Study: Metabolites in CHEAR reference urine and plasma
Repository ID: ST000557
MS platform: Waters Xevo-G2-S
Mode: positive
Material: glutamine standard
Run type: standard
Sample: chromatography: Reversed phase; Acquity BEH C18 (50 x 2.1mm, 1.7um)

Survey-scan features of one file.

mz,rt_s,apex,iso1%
256.015,509,2.9e2,-
1177.474,509,2.6e2,-
556.069,509,1.8e2,-
191.062,509,1.8e2,-
1156.484,509,1.7e2,-
270.998,509,1.7e2,-
601.256,509,1.3e2,-
1177.567,509,1.3e2,-
557.131,509,9.4e1,-
278.641,510,2.5e2,-
600.258,510,2.0e2,-
301.073,510,1.1e2,-
149.018,510,9.9e1,-
558.235,511,6.6e2,-
575.245,511,4.6e2,-
1134.587,511,1.9e2,-
1150.512,511,1.4e2,-
557.182,512,5.5e2,-
557.343,512,3.6e2,-
557.150,512,2.1e2,-
557.111,512,1.8e2,-
1134.482,512,1.8e2,-
298.100,512,1.5e2,-
578.130,512,1.0e2,-
254.996,513,4.5e2,-
273.048,513,2.8e2,-
1155.508,513,2.1e2,85
1112.404,513,2.0e2,65
1133.421,513,1.0e2,-
592.265,513,7.8e1,-
155.068,514,1.3e2,-
556.160,515,7.8e2,50
397.186,515,6.1e2,-
600.246,515,5.2e2,-
274.027,515,4.7e2,-
255.026,515,4.2e2,-
172.114,515,3.9e2,-
557.138,515,3.1e2,-
120.082,515,2.4e2,-
594.195,515,2.3e2,-
1177.446,515,2.0e2,75
280.107,515,1.5e2,-
102.034,515,1.4e2,-
298.096,515,1.3e2,-
168.084,515,1.3e2,-
583.224,515,1.2e2,-
538.237,515,1.1e2,-
1151.498,515,9.1e1,-
595.255,516,9.9e1,-
582.730,516,9.3e1,-
172.098,516,8.5e1,-
1135.537,517,2.2e2,-
157.088,517,1.4e2,-
269.954,517,1.1e2,-
1133.529,518,1.2e3,-
1112.478,518,1.1e3,-
557.207,518,9.2e2,-
600.236,518,8.3e2,36
556.343,518,6.4e2,-
1134.517,518,5.9e2,-
580.256,518,5.1e2,-
425.180,518,4.9e2,-
1177.507,518,4.5e2,-
279.111,518,3.8e2,-
1114.592,518,2.9e2,-
575.220,518,2.5e2,-
271.984,518,2.3e2,-
1155.454,518,1.7e2,-
398.191,518,1.6e2,-
1112.369,518,1.5e2,-
1111.291,518,1.3e2,-
1157.494,518,1.1e2,-
601.267,518,6.0e1,-
1112.608,519,1.4e3,-
556.173,519,1.1e3,-
556.056,519,2.4e2,-
1150.489,519,1.5e2,-
136.075,519,1.0e2,-
1151.522,519,6.1e1,-
1113.573,520,1.1e3,-
1114.529,520,6.5e2,-
269.994,520,6.3e2,-
270.068,520,1.2e2,-
1156.543,520,1.1e2,-
269.973,521,2.0e2,-
1115.556,521,1.8e2,-
1164.447,521,1.3e2,-
578.209,522,1.0e3,36
556.155,522,5.5e2,-
425.189,522,4.4e2,-
559.251,522,3.7e2,-
1149.480,522,3.5e2,-
556.091,522,3.4e2,-
256.995,522,3.4e2,-
1135.560,522,3.2e2,-
560.285,522,3.1e2,-
600.208,522,1.8e2,-
627.314,522,1.3e2,-
90.527,523,2.4e2,-
156.081,523,2.1e2,-
